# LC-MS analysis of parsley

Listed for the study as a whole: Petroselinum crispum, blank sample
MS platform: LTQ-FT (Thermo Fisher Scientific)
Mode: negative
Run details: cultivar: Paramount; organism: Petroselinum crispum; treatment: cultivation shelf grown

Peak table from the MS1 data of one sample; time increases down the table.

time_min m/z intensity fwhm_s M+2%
86.49 847.0772 4.4e3 311 -
86.49 285.0295 3.8e3 110 -
86.80 520.7176 4.4e3 220 -
87.71 747.0911 4.2e3 183 -
87.71 967.4353 4.1e3 72 -
88.92 967.4229 4.4e3 147 -
89.23 610.5684 3.4e3 129 -
89.23 227.0771 2.6e3 331 -
90.45 748.6491 3.5e3 221 -
91.07 455.1660 4.3e3 55 -
91.07 570.2009 3.0e3 147 -
91.07 269.0439 1.3e3 147 -
91.38 390.2760 1.8e3 147 -
91.68 673.2294 3.4e3 312 -
91.68 182.0749 2.9e3 313 -
91.99 392.2917 2.4e3 497 -
91.99 609.1402 2.3e3 221 -
92.29 962.2543 4.4e3 368 -
92.60 563.8371 3.2e3 405 -
92.91 804.5035 2.8e3 239 -
93.21 650.1378 2.1e3 295 -
93.52 600.3418 1.9e3 184 -
94.14 944.9458 2.1e3 258 -
94.45 422.2668 1.2e3 111 -
94.75 330.9793 1.8e3 258 -
95.06 389.2373 1.8e3 258 -
95.98 381.2588 4.0e3 276 -
95.98 481.1378 2.5e3 147 -
96.29 343.2666 3.9e3 203 -
96.29 822.5284 3.1e3 203 -
96.29 398.2583 2.8e3 240 -
96.60 485.2823 3.5e3 479 -
96.60 441.2569 2.9e3 184 -
96.60 495.3413 2.8e3 92 -
96.60 609.1381 2.5e3 147 -
96.60 600.3451 2.2e3 147 -
96.90 675.7503 3.6e3 92 -
96.90 1124.1323 3.4e3 110 -
96.90 377.0837 1.8e3 184 -
97.51 207.0514 1.6e3 129 -
